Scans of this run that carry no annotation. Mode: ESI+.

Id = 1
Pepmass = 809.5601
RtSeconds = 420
# Peak m/z;rel_int
809.558;307
751.536;50
627.545;42
625.579;26
625.502;70
605.563;29
603.005;26
423.214;25
185.079;65
184.117;29
184.073;999
146.983;115
98.982;27

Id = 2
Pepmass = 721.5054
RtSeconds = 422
# Peak m/z;rel_int
721.507;999
718.415;19
297.185;21
243.936;23
237.121;21
235.117;22
184.075;47
111.086;25

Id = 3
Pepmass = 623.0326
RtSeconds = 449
# Peak m/z;rel_int
623.032;968
559.018;49
558.016;334
541.010;103
540.006;999
478.987;38
477.990;364
475.995;203
457.980;60
455.986;188
415.973;137
413.977;130
395.963;46
393.971;239
353.957;45
351.958;67
333.950;47
331.953;107
329.958;44
309.953;35
291.938;44
289.944;65
287.949;36
269.938;50

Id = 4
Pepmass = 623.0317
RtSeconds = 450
# Peak m/z;rel_int
623.033;984
558.016;363
541.009;113
540.006;999
478.991;39
477.990;361
475.995;247
457.985;72
455.986;179
415.972;125
413.979;129
395.967;38
393.970;212
373.968;43
353.954;38
351.959;93
349.964;42
333.952;41
331.954;106
329.957;41
291.939;39
289.945;69
269.938;47
247.934;38

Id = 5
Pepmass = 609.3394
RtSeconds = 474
# Peak m/z;rel_int
609.338;999
607.341;26
295.109;23

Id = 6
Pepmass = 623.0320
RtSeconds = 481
# Peak m/z;rel_int
623.031;965
559.017;44
558.016;307
541.007;128
540.006;999
478.989;42
477.989;415
475.992;243
457.983;76
455.987;207
415.972;138
413.979;140
393.971;249
373.966;47
353.955;40
351.960;109
333.951;44
331.955;145
329.960;42
292.925;37
290.927;44
289.944;76
287.948;38
269.936;38

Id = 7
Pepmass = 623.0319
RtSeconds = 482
# Peak m/z;rel_int
623.033;999
559.022;37
558.017;289
541.007;108
540.006;983
478.990;39
477.990;352
475.993;227
457.988;53
455.989;167
415.972;121
413.976;151
395.967;51
393.969;216
373.963;37
353.954;40
351.960;72
331.955;95
311.949;39
290.926;41
289.943;56

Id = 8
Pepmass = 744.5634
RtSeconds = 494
# Peak m/z;rel_int
604.552;30
569.528;61
568.532;172
552.523;52
551.525;456
550.515;999
533.509;40
532.513;73
409.870;28
326.337;48
325.328;153
324.326;549
307.320;35
306.318;192
295.314;40
245.232;32
244.225;262
226.221;43
186.079;30
185.080;34
184.072;472
135.120;31
133.082;29
128.071;26
125.002;29
123.115;44
95.088;40

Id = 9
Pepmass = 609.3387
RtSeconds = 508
# Peak m/z;rel_int
609.339;999
441.289;56
311.302;35
283.268;30
111.119;31

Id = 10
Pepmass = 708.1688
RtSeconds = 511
# Peak m/z;rel_int
708.172;999
687.405;77
441.293;76
389.269;78
361.017;121
360.028;154
357.068;268
355.072;137
343.031;84
301.056;90
300.063;148
285.015;149
249.072;77
225.055;85
224.061;76
223.069;82
204.143;86
184.075;114
151.074;92

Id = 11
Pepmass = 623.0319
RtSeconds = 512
# Peak m/z;rel_int
623.033;931
559.018;33
558.017;314
541.009;100
540.006;999
478.987;34
477.989;366
475.994;209
457.985;69
455.987;182
415.973;145
413.978;130
395.966;58
393.971;223
373.963;34
353.954;40
352.947;40
351.958;81
333.949;36
331.954;112
329.962;39
309.949;38
291.938;33
289.943;71
287.948;40
269.938;35

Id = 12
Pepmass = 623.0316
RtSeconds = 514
# Peak m/z;rel_int
623.032;884
559.023;33
558.017;314
541.008;134
540.006;999
478.987;55
477.989;387
475.993;229
457.984;62
455.988;192
415.972;131
413.977;146
395.967;41
393.971;219
373.965;44
353.957;50
351.960;94
349.964;33
333.947;36
331.954;114
329.961;42
291.939;40
290.929;34
289.943;78
287.949;51
274.932;34
269.937;60

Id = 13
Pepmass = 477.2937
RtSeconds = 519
# Peak m/z;rel_int
421.239;34
366.174;45
365.170;204
327.113;39
310.104;98
309.105;560
293.100;35
272.055;41
271.049;54
254.044;119
253.042;999
222.225;47
211.023;34
179.143;34
147.115;51
113.096;39

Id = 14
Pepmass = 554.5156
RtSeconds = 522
# Peak m/z;rel_int
554.523;63
552.632;127
551.630;386
537.508;333
536.508;599
518.497;114
313.292;104
312.317;77
311.309;368
310.309;999
303.297;52
299.070;60
297.266;104
294.310;65
293.300;334
292.302;830
283.280;120
282.274;89
280.322;53
244.224;303
234.045;54
226.213;103
223.068;61
209.187;65
190.907;62
140.072;67
135.118;102
126.099;53
123.118;63
121.100;67
114.094;57
109.101;56
99.081;65
95.089;97

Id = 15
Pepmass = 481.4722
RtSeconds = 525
# Peak m/z;rel_int
419.231;35
310.315;66
299.309;69
284.276;45
283.282;170
282.278;887
281.294;70
243.249;90
227.220;207
226.217;999
225.232;143
198.186;57
165.086;36
161.136;35

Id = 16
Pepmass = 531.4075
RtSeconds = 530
# Peak m/z;rel_int
529.408;94
345.203;117
205.160;65
203.108;65
184.900;56
135.043;57
106.003;138
105.001;999
104.069;55
97.101;100

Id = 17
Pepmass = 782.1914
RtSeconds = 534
# Peak m/z;rel_int
782.186;726
431.082;41
430.079;41
375.076;49
361.020;83
359.023;70
358.072;66
357.068;186
356.073;70
355.069;99
305.020;88
303.035;44
301.051;87
300.075;73
299.063;105
286.158;42
286.010;48
261.150;40
252.193;52
223.066;112
208.178;41
185.887;42
184.072;999
167.053;45
146.983;80
125.000;63

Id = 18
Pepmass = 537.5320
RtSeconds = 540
# Peak m/z;rel_int
399.807;31
318.808;32
311.292;58
301.068;33
299.303;194
293.226;34
284.287;37
283.314;30
283.279;133
282.280;999
281.294;94
264.266;85
224.076;33
207.196;30
179.105;33
163.108;30
111.084;32

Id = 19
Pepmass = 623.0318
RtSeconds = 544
# Peak m/z;rel_int
623.032;999
559.021;45
558.016;308
541.007;113
540.006;990
478.989;48
477.990;379
475.993;205
457.983;62
455.987;184
415.971;120
413.977;115
393.971;189
373.966;49
353.956;42
351.960;51
331.954;90
291.939;39
289.944;60
287.949;38
269.938;37

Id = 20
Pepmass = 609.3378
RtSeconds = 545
# Peak m/z;rel_int
609.341;999
607.342;70
311.306;86
310.326;72
308.301;70
299.060;70
283.273;67
282.282;137
277.221;74
235.211;54
167.057;54
161.130;66
140.106;62

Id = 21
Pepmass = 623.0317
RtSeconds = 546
# Peak m/z;rel_int
623.032;999
558.017;317
541.008;118
540.006;964
478.988;46
477.989;373
475.995;212
457.983;53
455.988;183
415.973;122
413.977;128
393.971;188
353.955;39
351.960;76
333.950;38
331.954;95
291.938;41
289.944;54
269.936;37

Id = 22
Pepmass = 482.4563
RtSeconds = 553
# Peak m/z;rel_int
356.082;43
341.213;45
337.102;48
312.130;45
282.283;48
244.224;85
227.220;170
226.217;999
167.144;43
115.967;44

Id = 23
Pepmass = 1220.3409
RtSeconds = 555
# Peak m/z;rel_int
504.109;67
503.109;57
448.114;44
447.118;73
446.120;152
445.122;410
431.089;106
430.090;172
429.088;511
416.033;41
415.039;107
375.079;73
374.081;74
373.090;218
372.098;267
371.101;999
361.031;85
360.031;133
359.028;327
357.066;266
356.072;333
355.070;985
341.012;47
303.021;120
301.061;109
300.067;108
299.062;457
297.084;103
295.100;57
285.008;112
281.052;57
239.094;227
225.048;93
224.066;53
223.065;130
167.060;143

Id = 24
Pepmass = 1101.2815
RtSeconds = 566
# Peak m/z;rel_int
833.030;50
818.976;46
504.105;70
447.114;69
446.124;112
445.116;161
431.085;50
430.083;90
429.132;56
429.092;331
415.036;125
375.080;53
374.083;87
373.083;217
372.104;327
371.099;515
361.003;53
360.026;105
359.026;370
358.061;43
357.071;377
356.072;456
355.069;999
303.018;64
301.064;78
300.069;101
299.061;412
297.082;55
285.013;60
281.045;54
240.094;77
239.098;66
225.039;49
224.057;54
223.064;64
167.057;370

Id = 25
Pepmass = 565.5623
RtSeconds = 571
# Peak m/z;rel_int
565.561;59
563.380;54
562.403;47
328.347;70
327.337;200
311.312;286
310.309;988
309.324;105
300.306;51
299.303;276
284.298;52
283.280;187
282.279;999
281.295;204
277.140;51
237.122;47
221.117;51
207.122;50
159.079;57

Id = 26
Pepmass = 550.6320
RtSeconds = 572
# Peak m/z;rel_int
550.628;999
494.006;79
298.347;81
286.308;63
282.278;135
278.282;64
268.259;72
264.270;118
218.114;61
217.115;62
212.241;56
209.158;57
201.157;55
196.125;55
195.121;67
195.098;73
179.103;55
136.088;56
133.088;75
97.099;57

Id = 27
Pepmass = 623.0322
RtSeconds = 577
# Peak m/z;rel_int
623.032;999
559.020;46
558.018;320
541.008;127
540.006;956
478.989;47
477.989;386
475.993;237
457.983;54
455.987;189
415.972;134
413.977;142
395.968;41
393.970;217
373.966;39
353.954;44
351.960;89
333.949;38
331.953;110
329.957;54
291.941;38
290.928;44
289.943;67
287.948;45
269.935;42
125.992;37

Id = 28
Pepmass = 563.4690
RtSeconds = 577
# Peak m/z;rel_int
561.540;44
561.358;67
561.328;50
421.254;42
327.344;66
311.314;141
310.309;818
309.321;91
299.304;123
293.178;65
283.278;128
282.279;999
281.295;117
237.114;263
210.117;58
209.118;495
202.106;43
195.102;59
191.107;137
165.110;43
163.117;47
153.052;57
139.047;51
125.061;78
112.053;48
107.049;100

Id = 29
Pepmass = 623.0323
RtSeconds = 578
# Peak m/z;rel_int
623.032;970
559.022;44
558.016;323
541.009;94
540.005;999
478.989;42
477.989;389
475.993;231
457.984;70
455.987;197
415.973;137
413.976;143
395.970;41
393.970;216
373.964;39
353.955;51
351.960;77
331.954;129
329.959;38
291.939;39
289.943;69
287.946;37
269.938;37

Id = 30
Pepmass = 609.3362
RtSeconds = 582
# Peak m/z;rel_int
609.343;312
607.407;39
489.053;66
419.997;75
418.991;315
415.043;146
400.988;91
374.088;51
373.080;167
359.028;37
357.071;91
356.070;218
355.070;999
344.976;112
326.971;40
324.293;42
310.312;47
305.015;38
303.024;250
301.060;50
300.075;38
299.060;748
287.013;64
286.016;108
285.009;536
281.052;137
267.004;72
241.095;102
240.094;163
239.094;838
226.045;41
225.042;117
221.088;124
168.058;38
167.055;385
149.046;77

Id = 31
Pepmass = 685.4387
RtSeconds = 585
# Peak m/z;rel_int
685.436;999
683.450;34
522.261;33
359.042;43
298.327;34
264.228;33
237.111;54
211.200;33
194.121;36
143.088;49
123.083;38

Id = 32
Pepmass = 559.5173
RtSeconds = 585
# Peak m/z;rel_int
559.513;999
557.444;95
389.187;42
135.120;50
134.085;41
111.120;50
107.087;43

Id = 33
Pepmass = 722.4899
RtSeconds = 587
# Peak m/z;rel_int
685.435;332
665.458;48
664.456;182
663.452;454
609.397;56
608.393;304
607.391;790
553.332;54
552.331;327
551.328;999
497.271;46
496.268;261
495.266;895
440.207;35
439.203;158
383.144;22

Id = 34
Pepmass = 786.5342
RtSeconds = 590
# Peak m/z;rel_int
784.177;25
664.452;57
663.442;74
609.404;29
608.403;74
607.392;115
551.328;104
496.318;23
496.265;64
495.263;95
225.044;25
198.013;23
195.135;21
185.076;68
184.072;999
126.080;32
125.086;50
124.087;269
123.089;25

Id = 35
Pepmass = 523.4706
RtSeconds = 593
# Peak m/z;rel_int
523.469;999
282.286;62
240.269;62
153.988;54

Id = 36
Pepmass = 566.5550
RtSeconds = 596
# Peak m/z;rel_int
381.237;24
327.336;55
311.316;36
310.310;370
309.325;56
300.312;24
299.302;71
284.289;24
283.279;48
282.281;301
281.296;41
265.272;23
264.268;92
227.222;47
226.214;201
210.212;20
209.209;112
208.205;999
196.205;86
149.130;27

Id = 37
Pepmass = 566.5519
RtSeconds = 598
# Peak m/z;rel_int
563.381;30
548.554;43
340.358;24
330.309;24
327.336;59
325.974;24
311.314;99
310.311;506
309.323;99
299.299;54
283.284;132
282.279;313
281.301;72
280.258;28
264.271;24
237.149;23
237.084;23
226.217;197
209.208;151
208.205;999
196.207;93
189.116;36
119.088;33

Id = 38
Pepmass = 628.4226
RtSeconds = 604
# Peak m/z;rel_int
625.541;201
625.054;84
607.405;106
605.402;201
589.405;186
588.406;250
587.398;266
586.389;93
585.381;231
575.374;130
574.365;318
573.379;396
572.372;999
571.364;149
543.333;132
532.326;126
531.310;114
530.324;291
529.319;254
488.275;149
361.131;129
353.123;103
339.116;101
322.081;98
320.090;121
317.112;104
313.071;86
311.078;203
309.108;87
309.064;108
291.092;86
281.110;86
281.047;106
277.072;151
265.076;127
253.080;87

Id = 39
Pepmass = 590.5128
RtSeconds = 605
# Peak m/z;rel_int
588.501;27
587.544;48
587.463;34
419.350;39
341.054;36
327.340;28
310.310;221
309.319;53
296.064;28
220.175;51
219.173;44
205.122;158
167.069;179
163.112;254
151.070;27
150.065;89
149.059;999
147.076;49
121.067;31
107.050;728

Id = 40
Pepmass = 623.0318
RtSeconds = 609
# Peak m/z;rel_int
623.033;966
558.017;310
541.010;131
540.006;999
478.989;51
477.989;417
475.992;249
457.982;51
455.988;207
415.973;145
413.978;174
411.979;37
395.965;42
393.971;279
373.967;39
353.953;43
352.948;37
351.961;105
333.948;50
331.954;125
290.926;58
289.945;57
287.949;46
269.939;54
247.930;38

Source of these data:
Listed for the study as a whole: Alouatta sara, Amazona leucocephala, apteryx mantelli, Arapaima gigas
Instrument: maXis
Extract: methanol (100%)
Order: monotremata
Material: gall bladder
Method: positive ESI, C18, maXis qTOF
Dataset: BileAcid - AnimalExtracts 88 positive
